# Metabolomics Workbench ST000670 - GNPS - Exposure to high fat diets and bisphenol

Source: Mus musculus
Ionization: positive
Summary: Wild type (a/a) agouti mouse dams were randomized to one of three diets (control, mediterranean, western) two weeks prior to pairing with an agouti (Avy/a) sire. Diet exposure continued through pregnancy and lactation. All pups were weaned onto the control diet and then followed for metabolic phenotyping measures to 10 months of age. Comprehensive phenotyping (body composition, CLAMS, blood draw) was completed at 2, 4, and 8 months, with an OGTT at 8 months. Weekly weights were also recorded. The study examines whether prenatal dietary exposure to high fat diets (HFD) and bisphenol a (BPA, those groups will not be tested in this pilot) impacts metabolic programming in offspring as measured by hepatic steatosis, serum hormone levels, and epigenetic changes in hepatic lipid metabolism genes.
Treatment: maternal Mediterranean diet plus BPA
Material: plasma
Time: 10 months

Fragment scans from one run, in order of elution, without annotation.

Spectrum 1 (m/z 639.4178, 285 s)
peaks <- data.frame(masses = c(215.1433, 216.1464, 223.0520, 224.0552, 271.2063, 272.2097, 279.1151, 280.1184, 335.1785, 336.1816, 397.0612, 398.0644, 434.1580, 453.1230, 454.1267, 509.1844, 510.1874, 565.2480, 566.2495, 620.3257, 621.3105, 622.3115, 623.3646, 623.5763, 623.7340, 623.7730, 623.9387, 624.1344, 624.3239, 624.5281),
  heights = c(3, 2, 7, 4, 6, 8, 9, 8, 10, 13, 3, 3, 2, 10, 13, 24, 37, 14, 49, 4, 11, 100, 12, 2, 3, 5, 10, 8, 7, 3))

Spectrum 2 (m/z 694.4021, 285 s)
peaks <- data.frame(masses = c(74.0977, 223.0515, 279.1136, 335.1772, 433.1545, 453.1215, 509.1826, 565.2466, 579.5300, 621.3106, 666.3665, 694.3985),
  heights = c(2, 3, 2, 2, 5, 5, 18, 10, 4, 100, 33, 12))

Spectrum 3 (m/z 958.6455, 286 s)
peaks <- data.frame(masses = c(509.1852, 565.2465, 621.3108, 709.4223, 722.4277, 958.6440),
  heights = c(9, 8, 100, 2, 21, 33))

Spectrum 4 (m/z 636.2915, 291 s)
peaks <- data.frame(masses = c(265.0991, 321.1616, 337.1577, 507.1686, 563.2325, 565.2496, 619.1801, 619.2939, 619.4792, 621.3102),
  heights = c(4, 2, 12, 4, 5, 3, 3, 100, 5, 15))

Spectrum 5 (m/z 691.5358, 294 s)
peaks <- data.frame(masses = c(184.0731, 643.2909, 691.5367),
  heights = c(24, 100, 60))

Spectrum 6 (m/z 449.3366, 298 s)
peaks <- data.frame(masses = c(59.0624, 149.0236, 167.0381, 209.0846, 265.1892, 275.1623, 279.1585, 293.2119, 373.3172, 391.2823, 413.2674, 419.1724, 419.3167, 419.3404, 423.3521, 436.3421, 449.3387),
  heights = c(100, 54, 9, 3, 4, 4, 3, 2, 3, 49, 16, 4, 9, 4, 12, 50, 58))

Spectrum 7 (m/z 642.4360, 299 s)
peaks <- data.frame(masses = c(105.0700, 385.2957, 498.1498, 505.3484, 557.1622, 616.1765, 616.4259, 625.3226, 625.4079, 642.4358),
  heights = c(4, 2, 3, 3, 22, 100, 4, 3, 34, 18))

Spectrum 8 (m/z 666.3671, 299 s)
peaks <- data.frame(masses = c(385.2983, 433.1610, 453.1170, 505.3516, 509.1883, 557.1605, 565.2530, 616.1765, 621.3091, 625.3260, 625.4097, 642.4379, 643.3002, 666.3687),
  heights = c(1, 1, 1, 2, 4, 3, 4, 19, 39, 1, 17, 8, 2, 100))

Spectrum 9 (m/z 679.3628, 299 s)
peaks <- data.frame(masses = c(59.0624, 335.1801, 433.1565, 453.1197, 509.1844, 557.1650, 565.2491, 616.1776, 619.1824, 621.3086, 625.4083, 642.4346, 649.3536, 666.3683, 679.3622),
  heights = c(14, 1, 1, 1, 5, 1, 3, 5, 4, 29, 5, 2, 1, 47, 100))

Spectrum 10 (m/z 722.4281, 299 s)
peaks <- data.frame(masses = c(102.1281, 617.1794, 619.1843, 621.3104, 666.3683, 679.3651, 706.1521, 708.4153, 722.4300),
  heights = c(11, 7, 2, 7, 7, 34, 2, 100, 27))

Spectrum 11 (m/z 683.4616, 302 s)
peaks <- data.frame(masses = c(59.0623, 174.1487, 325.3105, 458.4199, 494.3901, 610.2731, 623.3132, 623.4323, 641.2009, 643.2896, 683.4627),
  heights = c(8, 5, 15, 92, 3, 2, 9, 2, 4, 13, 100))

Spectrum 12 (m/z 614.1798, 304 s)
peaks <- data.frame(masses = c(139.0723, 163.1490, 193.0847, 221.1102, 289.2889, 307.2982, 399.3590, 409.3452, 417.3700, 427.3586, 445.2421, 445.3694, 555.1665, 555.3737, 597.4010, 614.1822),
  heights = c(3, 1, 1, 1, 6, 7, 2, 2, 8, 5, 3, 55, 11, 2, 2, 100))

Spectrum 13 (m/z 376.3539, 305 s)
peaks <- data.frame(masses = c(59.0696, 88.1168, 123.1209, 151.0934, 232.9699, 267.2604, 267.2812, 274.9769, 290.9954, 292.9859, 311.0179, 335.0384, 341.2229, 341.3008, 359.2998, 359.3136, 359.3394, 376.3551),
  heights = c(1, 1, 2, 1, 1, 1, 1, 7, 2, 10, 1, 2, 1, 13, 4, 5, 1, 100))

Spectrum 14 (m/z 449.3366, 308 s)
peaks <- data.frame(masses = c(59.0629, 301.1428, 413.2668, 449.3385),
  heights = c(29, 7, 100, 11))

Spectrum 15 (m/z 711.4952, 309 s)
peaks <- data.frame(masses = c(59.0623, 184.0735, 616.1747, 617.1819, 651.1408, 657.5340, 675.5435, 711.4948),
  heights = c(3, 67, 9, 2, 2, 3, 100, 28))

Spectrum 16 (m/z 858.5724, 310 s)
peaks <- data.frame(masses = c(59.0622, 219.1741, 387.2913, 576.2695, 632.3303, 673.5193, 688.3947, 744.4602, 800.5330, 817.5462),
  heights = c(5, 3, 7, 8, 11, 100, 22, 5, 4, 33))

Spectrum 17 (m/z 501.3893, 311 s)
peaks <- data.frame(masses = c(325.3083, 336.1837, 367.3306, 368.2644, 391.2901, 398.2980, 418.1563, 440.3950, 441.2855, 453.3748, 458.3822, 458.4208, 478.3444, 478.3922, 483.3829, 501.3889),
  heights = c(15, 4, 2, 2, 3, 3, 7, 4, 2, 2, 2, 97, 3, 35, 9, 100))

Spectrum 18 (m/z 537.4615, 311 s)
peaks <- data.frame(masses = c(59.0626, 325.3085, 446.3699, 458.4210, 461.4031, 478.3869, 483.3842, 501.3300, 501.3922, 501.4281, 502.2010, 537.4636),
  heights = c(21, 4, 3, 43, 7, 13, 13, 7, 100, 10, 3, 28))

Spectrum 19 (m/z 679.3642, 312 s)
peaks <- data.frame(masses = c(59.0621, 184.0735, 425.4006, 590.4503, 608.4634, 619.1812, 679.3635),
  heights = c(6, 15, 2, 9, 100, 3, 33))

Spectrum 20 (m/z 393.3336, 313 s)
peaks <- data.frame(masses = c(57.0719, 71.0874, 114.1417, 122.0292, 149.0225, 150.0265, 151.0278, 167.0350, 168.0364, 169.0389, 253.1633, 280.1622, 281.1654, 285.2839, 351.9489, 352.3565, 353.1247, 353.2670, 353.3621, 393.3336),
  heights = c(3, 5, 2, 1, 71, 58, 44, 12, 10, 9, 2, 7, 8, 3, 1, 18, 1, 4, 47, 100))

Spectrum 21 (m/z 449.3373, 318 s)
peaks <- data.frame(masses = c(59.0622, 149.0237, 177.0065, 177.0439, 195.0171, 195.0520, 219.0585, 219.0882, 237.0627, 279.0937, 449.3378),
  heights = c(100, 9, 3, 2, 10, 5, 16, 2, 3, 22, 38))

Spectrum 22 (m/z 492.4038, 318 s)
peaks <- data.frame(masses = c(86.0955, 101.1132, 102.1281, 149.0226, 167.0341, 195.0169, 205.0810, 219.0573, 279.0955, 293.2342, 307.1092, 363.1687, 363.2113, 391.2436, 419.2346, 449.3373, 449.3646, 449.3997, 449.4312, 475.1775, 475.2916, 492.4040),
  heights = c(3, 5, 100, 13, 3, 8, 7, 17, 28, 8, 22, 23, 7, 7, 25, 60, 6, 10, 2, 8, 32, 37))

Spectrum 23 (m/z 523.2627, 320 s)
peaks <- data.frame(masses = c(107.0496, 115.0524, 121.0654, 131.0474, 131.0844, 132.1391, 133.0658, 135.0818, 141.0762, 144.0576, 145.0655, 147.0813, 147.1129, 159.0215, 159.0809, 215.0823, 215.0986, 253.1204, 253.1358, 283.1447, 523.2596),
  heights = c(9, 1, 3, 5, 11, 2, 3, 3, 2, 4, 6, 2, 1, 15, 60, 8, 3, 6, 2, 2, 100))

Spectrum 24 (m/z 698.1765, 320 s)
peaks <- data.frame(masses = c(119.0863, 131.0870, 159.0193, 159.0809, 215.0845, 253.1196, 515.4491, 521.1396, 523.2592, 523.3422, 594.1724, 626.1487, 638.1553, 638.1896, 638.4310, 653.4438, 656.1677, 681.3880, 698.1794),
  heights = c(3, 4, 6, 16, 4, 4, 2, 7, 66, 5, 7, 6, 7, 3, 2, 5, 100, 5, 49))

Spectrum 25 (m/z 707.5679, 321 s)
peaks <- data.frame(masses = c(184.0715, 494.4935, 498.1545, 500.4807, 521.1411, 523.2623, 524.4976, 539.1453, 594.1609, 612.1742, 616.1717, 626.1565, 638.1501, 639.4399, 648.4895, 656.1695, 681.3831, 698.1733, 698.4602, 698.4844, 698.5217, 707.5617),
  heights = c(3, 3, 3, 2, 10, 18, 12, 3, 11, 4, 1, 4, 3, 2, 27, 72, 2, 22, 4, 3, 7, 100))

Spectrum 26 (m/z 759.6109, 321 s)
peaks <- data.frame(masses = c(184.0730, 185.0755, 219.1734, 523.2605, 524.2746, 524.4988, 618.4568, 648.4885, 656.1688, 698.1783, 701.5561, 707.5642),
  heights = c(45, 2, 4, 3, 3, 9, 2, 15, 14, 7, 100, 41))

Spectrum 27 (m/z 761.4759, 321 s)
peaks <- data.frame(masses = c(163.1117, 184.0733, 185.0762, 219.1737, 519.2006, 520.2086, 524.2734, 524.4965, 550.4909, 575.2531, 576.2747, 614.1803, 618.4579, 631.3156, 632.3289, 664.4741, 687.3895, 688.3908, 698.1948, 701.5574, 702.5590, 703.5678, 707.5649, 723.5378, 724.5377, 744.4507, 759.4721, 759.5684, 761.4816),
  heights = c(5, 42, 5, 49, 4, 7, 4, 3, 3, 4, 7, 3, 4, 2, 32, 3, 3, 25, 3, 100, 4, 20, 5, 10, 2, 12, 5, 68, 59))

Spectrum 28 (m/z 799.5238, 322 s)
peaks <- data.frame(masses = c(149.0235, 167.0346, 184.0733, 185.0775, 217.1588, 219.1738, 280.1689, 391.2831, 392.2861, 444.2209, 462.2258, 503.2897, 515.3626, 593.4551, 599.5098, 616.1751, 617.1699, 650.4236, 670.3799, 680.4308, 723.5411, 740.4417, 740.4919, 771.5192, 772.5494, 776.4713, 776.5186, 776.5764, 781.5541, 782.5159, 782.6117, 796.9695, 799.5298),
  heights = c(2, 1, 6, 1, 2, 5, 1, 5, 5, 2, 1, 2, 1, 1, 1, 1, 1, 1, 1, 2, 1, 1, 1, 1, 7, 1, 20, 10, 1, 2, 1, 1, 100))

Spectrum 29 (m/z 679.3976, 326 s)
peaks <- data.frame(masses = c(59.0622, 119.0865, 340.3587, 385.2906, 519.3676, 619.1855, 621.3472, 653.4404, 670.4672, 679.3943),
  heights = c(8, 4, 5, 3, 4, 3, 11, 100, 36, 54))

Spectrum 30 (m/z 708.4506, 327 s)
peaks <- data.frame(masses = c(88.1125, 184.0737, 621.3504, 701.5583),
  heights = c(5, 62, 2, 100))

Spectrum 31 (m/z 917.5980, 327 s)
peaks <- data.frame(masses = c(163.1117, 217.1579, 219.1738, 220.0945, 260.1650, 306.1071, 346.1774, 468.2123, 469.3254, 469.3632, 470.3313, 470.3678, 471.3328, 471.3709, 519.1949, 524.2750, 552.3425, 574.2446, 575.2601, 630.3115, 631.3215, 686.3791, 687.3883, 711.4944, 711.5389, 742.4448, 743.4533, 759.4682, 770.5079, 816.5366, 826.4870, 829.5469, 875.5168, 875.5854, 900.5792, 917.5968),
  heights = c(3, 6, 34, 1, 1, 4, 2, 5, 2, 14, 3, 23, 2, 16, 5, 21, 5, 1, 6, 3, 15, 3, 5, 9, 2, 2, 3, 3, 9, 1, 3, 1, 1, 16, 1, 100))

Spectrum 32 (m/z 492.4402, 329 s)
peaks <- data.frame(masses = c(102.1281, 149.0223, 165.0906, 167.0714, 307.1071, 363.1716, 419.2348, 427.9998, 429.3736, 431.3514, 447.3449, 469.3649, 475.3068, 490.9033, 492.4424),
  heights = c(11, 3, 8, 3, 2, 4, 4, 2, 100, 27, 9, 76, 3, 3, 75))

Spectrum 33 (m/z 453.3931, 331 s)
peaks <- data.frame(masses = c(88.1125, 149.0224, 167.0359, 187.0342, 203.1238, 209.0846, 279.1635, 315.2492, 391.2833, 427.3502, 435.3737, 453.3909),
  heights = c(7, 27, 8, 68, 4, 4, 9, 10, 47, 4, 44, 100))

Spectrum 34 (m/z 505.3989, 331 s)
peaks <- data.frame(masses = c(59.0620, 167.0717, 209.0816, 233.1505, 389.4806, 429.3696, 453.3346, 453.4005, 461.3941, 470.3690, 471.3771, 489.2855, 489.4024, 505.3981),
  heights = c(100, 6, 3, 2, 2, 30, 15, 45, 30, 16, 5, 19, 94, 47))

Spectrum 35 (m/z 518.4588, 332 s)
peaks <- data.frame(masses = c(88.1118, 128.0829, 167.0629, 290.9499, 399.2853, 429.3795, 431.3406, 438.3673, 445.3719, 453.3851, 461.4002, 470.3818, 489.4036, 505.3026, 505.3391, 505.3708, 505.3999, 505.4422, 518.4556),
  heights = c(28, 3, 3, 6, 27, 21, 14, 5, 5, 16, 38, 5, 34, 10, 8, 8, 61, 100, 12))

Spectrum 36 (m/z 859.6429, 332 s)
peaks <- data.frame(masses = c(184.0726, 413.2654, 469.3643, 804.5502, 810.5844, 828.5515, 859.6402),
  heights = c(4, 100, 16, 21, 3, 25, 39))

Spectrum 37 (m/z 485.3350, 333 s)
peaks <- data.frame(masses = c(59.0621, 252.2726, 264.2684, 282.2783, 405.3769, 429.3707, 429.4066, 446.4277, 447.3472, 447.3784, 464.4448, 465.3917, 467.3483, 482.2977, 482.3257, 482.4055, 482.4542, 485.3352),
  heights = c(8, 12, 100, 12, 6, 20, 4, 6, 30, 11, 84, 9, 13, 3, 5, 21, 10, 41))

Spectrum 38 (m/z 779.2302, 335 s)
peaks <- data.frame(masses = c(184.0736, 185.0771, 299.0610, 355.0699, 359.0254, 371.1009, 372.1024, 429.0910, 445.1184, 503.1113, 593.4513, 616.1766, 617.1776, 717.4430, 727.5782, 776.2302, 776.5147, 779.2313),
  heights = c(42, 5, 3, 7, 3, 4, 2, 2, 3, 2, 21, 4, 7, 18, 4, 13, 100, 14))

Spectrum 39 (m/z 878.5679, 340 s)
peaks <- data.frame(masses = c(184.0731, 219.1739, 601.5211, 819.4763, 829.5831, 878.5664),
  heights = c(12, 3, 4, 2, 76, 100))

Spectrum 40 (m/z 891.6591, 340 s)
peaks <- data.frame(masses = c(184.0730, 601.5190, 611.3218, 614.5246, 804.5541, 806.5057, 829.4916, 829.5762, 878.5654, 891.6595),
  heights = c(13, 3, 2, 2, 100, 4, 2, 5, 52, 3))
